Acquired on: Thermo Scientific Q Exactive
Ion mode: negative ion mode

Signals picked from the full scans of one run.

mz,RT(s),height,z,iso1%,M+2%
659.998,399,2.2e5,-,-,-
765.339,399,2.1e5,-,-,-
408.655,399,2.2e5,-,-,-
357.982,400,1.0e6,-,-,-
837.008,400,3.0e5,3,142,-
381.488,401,6.9e5,-,-,-
516.658,401,4.4e5,-,-,-
836.675,401,4.0e5,-,-,-
801.340,401,2.5e5,-,-,-
642.330,401,2.4e5,-,-,-
445.988,401,4.3e5,-,-,-
489.491,401,6.8e5,-,-,-
463.988,402,9.7e5,-,-,-
694.002,402,4.9e5,-,-,-
276.480,402,3.9e5,-,-,-
802.005,402,3.1e5,-,-,-
435.489,402,6.5e5,-,-,-
384.483,402,6.5e5,-,-,-
838.672,402,4.3e5,-,-,-
692.671,402,2.5e5,1,40,-
406.991,402,2.3e5,-,-,-
840.004,403,3.6e5,-,-,-
785.669,403,2.5e5,-,-,-
488.493,403,5.6e5,-,-,-
784.338,403,3.3e5,-,-,-
425.657,403,2.2e5,-,-,-
462.990,404,1.7e6,-,-,-
409.987,404,1.4e6,-,-,-
464.987,404,1.1e6,-,-,-
460.993,404,9.9e5,-,-,-
694.668,404,5.0e5,-,-,-
252.974,404,4.4e5,-,-,-
479.991,404,2.9e5,-,-,-
553.991,404,2.8e5,-,-,-
658.001,404,2.2e5,-,-,-
588.661,404,2.1e5,-,-,-
439.484,404,2.1e5,-,-,-
330.482,404,1.7e6,-,-,-
461.991,404,9.0e5,-,-,-
411.984,404,8.5e5,-,-,-
408.988,404,8.0e5,-,-,-
517.990,404,7.6e5,-,-,-
500.322,404,6.5e5,-,-,-
695.333,404,5.5e5,-,-,-
496.994,404,4.5e5,-,-,-
444.656,404,4.3e5,-,-,-
783.672,404,4.0e5,-,-,-
696.665,404,3.9e5,-,-,-
300.985,404,3.2e5,-,-,-
380.489,404,3.1e5,-,-,-
543.493,404,2.7e5,-,-,-
766.670,404,2.1e5,-,-,-
352.989,404,3.7e5,-,-,-
551.328,404,3.7e5,-,-,-
785.003,404,3.4e5,-,-,-
428.985,404,3.3e5,-,-,-
410.985,404,6.7e5,-,-,-
491.488,404,5.8e5,-,-,-
385.482,404,3.8e5,-,-,-
605.663,404,2.5e5,-,-,-
501.654,405,2.5e5,-,-,-
479.326,405,2.0e5,-,-,-
434.491,406,4.0e5,-,-,-
445.322,406,5.2e5,-,-,-
695.999,406,4.9e5,-,-,-
516.991,406,4.1e5,3,94,-
465.985,406,3.8e5,-,-,-
429.651,406,2.3e5,-,-,-
178.950,407,2.0e5,-,-,-
246.982,407,1.2e6,-,-,-
331.480,407,1.0e6,-,-,-
407.990,407,1.0e6,-,-,-
299.986,407,9.5e5,-,-,-
409.321,407,2.5e5,-,-,-
677.666,407,2.2e5,-,-,-
606.329,407,2.2e5,-,-,-
199.970,407,9.7e5,-,-,-
305.977,407,7.2e5,-,-,-
426.988,407,5.0e5,-,-,-
438.485,407,4.1e5,-,-,-
839.338,407,3.1e5,-,-,-
447.319,407,2.8e5,-,-,-
498.991,408,8.5e5,-,-,-
426.323,408,3.8e5,-,-,-
458.996,408,2.4e5,-,-,-
498.325,408,8.6e5,1,14,-
497.660,408,6.8e5,-,-,-
552.659,408,4.4e5,-,-,-
108.920,408,1.3e6,-,-,-
146.967,408,4.1e5,-,-,-
518.989,408,2.5e5,-,-,-
493.485,408,2.0e5,-,-,-
106.923,409,1.4e6,-,-,-
412.982,409,2.1e5,-,-,-
250.977,409,1.3e6,-,-,-
332.479,409,5.1e5,-,-,-
466.984,409,4.0e5,-,-,-
480.657,409,3.8e5,-,-,-
463.655,409,2.9e5,-,-,-
383.485,409,8.7e5,-,-,-
110.917,409,4.7e5,-,-,-
275.481,409,4.0e5,-,-,-
642.996,409,2.1e5,-,-,-
677.000,409,2.0e5,-,-,-
437.487,410,5.8e5,-,-,-
382.486,410,9.0e5,-,-,-
446.653,410,4.0e5,-,-,-
326.488,410,2.4e5,-,-,-
241.031,410,2.7e5,-,-,-
70.927,410,2.0e5,-,-,-
604.319,411,2.4e5,-,-,-
223.038,411,2.4e5,-,-,-
603.306,412,1.6e6,-,-,-
127.943,412,9.4e5,-,-,-
626.348,412,2.6e5,-,-,-
570.993,412,2.4e5,-,-,-
296.617,412,2.2e5,-,-,-
834.527,412,2.0e5,-,-,-
604.297,412,1.5e6,1,38,13
476.279,412,9.3e5,1,29,-
514.285,412,9.1e5,1,35,26
582.378,412,8.7e5,1,34,-
478.295,412,8.3e5,1,29,-
602.345,412,7.7e5,1,35,-
508.341,412,5.2e5,1,34,-
528.310,412,4.9e5,1,28,-
544.318,412,4.6e5,1,27,40
498.263,412,4.1e5,-,-,-
410.201,412,3.2e5,-,-,-
504.310,412,3.0e5,-,-,-
100.004,412,2.8e5,-,-,-
933.534,412,2.7e5,1,56,-
643.289,412,2.5e5,-,-,-
203.093,412,2.5e5,-,-,-
466.294,412,2.4e5,-,-,-
457.236,412,2.3e5,-,-,-
461.659,412,2.2e5,-,-,-
319.177,412,2.1e5,-,-,-
524.300,413,1.5e6,1,30,22
554.347,413,1.1e6,1,35,-
216.981,413,1.1e6,-,-,-
302.982,413,5.8e5,-,-,-
496.269,413,4.6e5,-,-,-
229.108,413,2.9e5,-,-,-
304.979,413,2.5e5,-,-,-
313.239,413,2.5e5,-,-,-
405.993,413,2.4e5,-,-,-
488.247,413,2.4e5,-,-,-
595.289,413,2.2e5,-,-,-
251.069,413,2.1e5,-,-,-
605.324,413,2.1e5,-,-,-
481.237,413,2.0e5,-,-,-
459.994,413,2.0e5,-,-,-
806.499,413,2.0e5,-,-,-
231.087,413,6.7e5,-,-,-
178.051,413,5.6e5,-,-,-
201.077,413,4.7e5,-,-,-
192.067,413,4.6e5,-,-,-
305.161,413,4.2e5,-,-,-
462.287,413,3.3e5,-,-,-
528.286,413,2.8e5,-,-,-
137.024,413,2.8e5,-,-,-
172.098,413,2.5e5,-,-,-
174.049,413,2.4e5,-,-,-
552.287,413,2.2e5,-,-,-
285.207,413,8.5e5,-,-,-
299.223,413,5.0e5,-,-,-
231.078,413,4.3e5,-,-,-
301.202,413,3.0e5,-,-,-
315.218,413,2.5e5,-,-,-
273.098,413,2.5e5,-,-,-
261.098,413,2.4e5,-,-,-
568.267,413,2.3e5,-,-,-
437.268,413,2.2e5,-,-,-
271.119,413,2.0e5,-,-,-
215.093,414,9.3e5,1,14,-
91.967,414,8.4e5,-,-,-
436.488,414,7.6e5,-,-,-
159.066,414,5.7e5,-,-,-
571.289,414,5.1e5,1,30,-
243.088,414,3.0e5,-,-,-
231.992,414,2.8e5,-,-,-
259.082,414,2.4e5,-,-,-
245.103,414,2.4e5,-,-,-
271.192,414,2.0e5,-,-,-
274.483,414,2.8e5,-,-,-
241.108,414,2.7e5,-,-,-
213.077,414,2.4e5,-,-,-
208.066,414,3.4e5,-,-,-
257.103,414,3.1e5,-,-,-
259.119,415,2.5e5,-,-,-
277.478,415,2.6e5,-,-,-
127.017,415,2.7e5,-,-,-
542.494,415,2.5e5,-,-,-
71.014,416,7.9e5,-,-,-
158.082,416,6.8e5,-,-,-
319.241,416,3.8e5,-,-,-
597.495,416,2.2e5,-,-,-
145.070,417,2.4e5,-,-,-
203.043,417,2.3e5,-,-,-
